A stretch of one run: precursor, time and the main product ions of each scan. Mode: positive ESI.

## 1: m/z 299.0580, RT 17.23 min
137.0772, 8 / 157.1422, 12 / 183.0665, 8 / 197.0383, 8 / 199.0357, 45 / 211.2512, 10 / 225.1634, 8 / 239.2032, 33 / 245.1208, 11 / 253.1400, 78 / 254.3028, 6 / 263.2818, 49 / 281.2923, 100 / 283.1828, 6

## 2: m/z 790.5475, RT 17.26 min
522.3688, 2 / 605.5824, 100 / 606.2681, 4 / 673.4194, 2 / 686.1979, 2 / 692.4590, 4 / 705.3844, 3 / 772.5251, 4 / 773.6376, 40

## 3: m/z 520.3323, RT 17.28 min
104.1056, 37 / 113.0581, 9 / 184.0704, 100 / 258.1060, 2 / 502.3213, 7 / 520.3306, 13

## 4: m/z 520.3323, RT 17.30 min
183.9905, 33 / 502.3605, 100 / 503.2826, 20

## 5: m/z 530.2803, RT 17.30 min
91.0530, 10 / 95.0843, 10 / 103.0376, 100 / 105.0684, 10 / 119.0839, 22 / 131.0836, 10 / 133.0993, 14 / 147.1146, 9 / 157.0472, 29 / 157.0988, 8 / 203.1763, 26 / 269.2223, 14 / 330.2743, 12 / 389.2626, 64

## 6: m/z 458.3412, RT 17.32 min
93.0685, 5 / 121.0630, 100 / 133.0839, 59 / 147.0782, 17 / 149.0939, 3 / 163.1090, 4 / 165.0884, 65 / 177.1095, 6 / 209.1138, 18 / 227.1241, 2 / 247.2018, 36 / 271.1501, 2 / 291.2273, 30 / 315.1752, 18

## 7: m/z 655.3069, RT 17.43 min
181.0233, 13 / 283.1052, 8 / 307.1049, 6 / 313.1151, 20 / 363.1669, 24 / 369.1771, 31 / 419.2286, 2 / 487.1205, 13 / 517.3413, 3 / 543.1820, 100 / 599.2441, 78 / 655.3052, 19

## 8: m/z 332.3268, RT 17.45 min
91.0531, 4 / 119.0840, 100 / 136.1102, 5 / 212.2342, 25 / 214.2497, 3 / 332.3266, 56

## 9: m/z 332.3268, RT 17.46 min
119.0573, 69 / 136.1260, 5 / 212.1833, 100 / 290.2581, 7 / 314.2359, 6 / 315.1942, 5

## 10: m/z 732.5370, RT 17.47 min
97.1000, 4 / 111.1151, 4 / 117.0893, 14 / 119.0830, 3 / 131.0685, 6 / 133.0840, 100 / 135.0785, 9 / 169.1916, 3 / 175.0936, 4 / 177.1093, 26 / 184.0703, 88 / 191.1399, 28 / 221.1329, 3 / 257.2435, 4

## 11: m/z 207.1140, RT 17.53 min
91.0531, 16 / 129.0681, 76 / 178.0751, 7 / 179.0829, 7 / 207.1137, 100

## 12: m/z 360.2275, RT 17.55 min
91.0531, 6 / 119.0838, 47 / 164.1399, 5 / 229.9202, 6 / 231.9162, 6 / 240.2635, 12 / 269.9615, 23 / 271.9594, 12 / 281.9478, 7 / 282.1140, 12 / 318.8538, 7 / 319.8547, 12 / 320.8494, 100 / 330.8471, 19

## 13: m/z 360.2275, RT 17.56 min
207.0858, 13 / 230.0802, 13 / 241.2277, 8 / 282.3295, 8 / 300.2175, 10 / 301.0127, 13 / 304.1764, 15 / 315.0216, 100 / 315.9619, 20 / 317.2071, 8 / 325.0747, 39 / 342.2885, 90 / 343.1908, 72 / 344.2253, 26

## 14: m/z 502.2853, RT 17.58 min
287.2358, 2 / 361.2702, 67 / 441.2655, 3 / 459.3823, 3 / 484.3192, 100 / 485.3641, 91

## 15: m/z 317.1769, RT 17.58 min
91.0530, 12 / 92.0564, 10 / 106.0848, 8 / 117.0682, 89 / 118.0715, 100 / 119.0748, 28 / 255.2274, 2 / 256.2303, 2

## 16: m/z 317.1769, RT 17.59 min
106.1291, 3 / 117.0540, 90 / 118.0036, 100 / 119.0192, 36 / 122.0017, 2 / 123.1280, 2 / 193.0378, 8 / 194.0656, 24 / 195.0700, 14 / 196.0496, 8 / 197.0957, 5 / 239.1290, 3 / 256.1956, 2 / 299.0972, 36

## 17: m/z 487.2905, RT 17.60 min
133.0396, 2 / 146.9791, 3 / 319.1045, 20 / 375.1663, 100 / 431.2275, 16

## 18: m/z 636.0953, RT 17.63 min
95.0127, 12 / 133.0831, 21 / 135.1135, 13 / 184.0702, 48 / 276.1112, 14 / 287.2470, 12 / 425.7940, 11 / 429.3506, 12 / 473.3055, 21 / 476.8278, 12 / 573.0636, 100 / 573.6646, 15 / 575.2463, 53 / 633.8543, 15

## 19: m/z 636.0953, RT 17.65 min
575.3876, 8 / 576.2900, 2 / 601.0143, 33 / 617.4327, 3 / 619.0054, 100

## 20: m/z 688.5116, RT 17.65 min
97.0999, 5 / 111.1153, 5 / 117.0893, 14 / 131.0686, 4 / 133.0841, 100 / 169.1929, 3 / 175.0937, 2 / 177.1095, 26 / 221.1346, 3

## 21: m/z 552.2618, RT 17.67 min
103.0375, 14 / 120.9643, 65 / 145.9954, 6 / 157.0471, 3 / 164.0058, 74 / 176.9893, 3 / 203.1763, 4 / 222.9941, 7 / 388.2877, 2 / 389.2621, 18 / 411.2439, 100 / 463.2148, 35 / 509.2183, 41 / 552.2599, 4

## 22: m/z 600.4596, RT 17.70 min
109.0637, 2 / 117.0894, 5 / 131.0685, 4 / 133.0840, 100 / 177.1093, 21 / 184.0704, 13 / 185.0748, 3 / 186.0735, 2

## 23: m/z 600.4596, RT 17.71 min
301.1718, 2 / 309.2292, 2 / 327.2052, 2 / 415.2676, 78 / 573.1072, 19 / 582.6626, 9 / 583.4941, 100

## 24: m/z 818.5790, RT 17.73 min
431.1003, 3 / 471.0966, 4 / 558.5837, 3 / 569.3464, 4 / 619.6247, 6 / 633.5662, 100 / 710.4103, 3 / 731.5785, 14 / 732.4602, 8 / 733.2799, 5 / 767.2767, 3 / 774.2672, 9 / 791.2919, 4 / 800.4160, 9

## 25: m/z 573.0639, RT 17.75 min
109.0633, 36 / 127.0735, 7 / 167.9772, 10 / 184.0705, 100 / 185.0743, 6 / 185.9875, 4 / 511.2116, 7 / 517.0363, 4 / 529.2224, 4 / 573.0630, 16

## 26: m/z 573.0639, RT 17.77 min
183.9835, 100 / 427.3708, 7 / 488.3233, 11 / 511.1874, 45 / 512.2891, 17 / 513.3021, 10 / 517.2129, 21 / 528.2949, 16 / 545.1127, 15 / 554.3653, 15 / 555.4299, 66 / 556.4690, 12 / 564.0163, 21 / 565.1494, 8

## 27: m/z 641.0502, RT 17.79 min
324.9091, 38 / 520.3629, 24 / 523.0966, 53 / 537.3432, 32 / 555.9719, 41 / 581.3376, 44 / 582.7978, 60 / 584.2936, 31 / 589.1276, 34 / 609.1921, 43 / 614.8367, 29 / 622.8405, 64 / 623.4986, 100 / 624.4315, 42

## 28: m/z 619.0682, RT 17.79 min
95.0477, 13 / 113.0582, 23 / 123.0414, 7 / 127.0734, 100 / 173.0786, 7 / 184.0707, 7 / 339.8378, 6 / 503.0198, 18 / 517.0359, 38 / 559.0463, 40 / 563.1498, 11 / 574.0667, 6 / 591.1288, 6 / 619.0650, 45

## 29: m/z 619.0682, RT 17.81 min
360.9804, 7 / 499.1437, 11 / 531.1332, 5 / 544.4678, 10 / 545.4200, 9 / 559.1215, 29 / 563.2575, 22 / 573.4369, 21 / 574.3115, 12 / 575.0442, 11 / 587.0611, 9 / 589.0255, 8 / 601.0228, 100 / 602.2385, 44

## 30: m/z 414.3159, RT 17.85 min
108.9883, 2 / 121.0630, 9 / 129.0528, 2 / 133.0837, 5 / 165.0888, 10 / 209.1135, 3 / 244.8658, 2 / 271.1499, 15 / 302.1400, 5 / 325.2717, 3 / 326.9220, 8 / 326.9614, 27 / 344.9715, 100 / 399.0007, 3

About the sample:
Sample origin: Homo sapiens
MS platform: LTQ Orbitrap Velos
Time: 36 h
Extract: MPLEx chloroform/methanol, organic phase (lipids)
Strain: Calu-3
Method: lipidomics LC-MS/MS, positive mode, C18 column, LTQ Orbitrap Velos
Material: cultured lung cells, lipid extract
Treatment: pandemic H1N1 influenza virus (Cal04)
Project: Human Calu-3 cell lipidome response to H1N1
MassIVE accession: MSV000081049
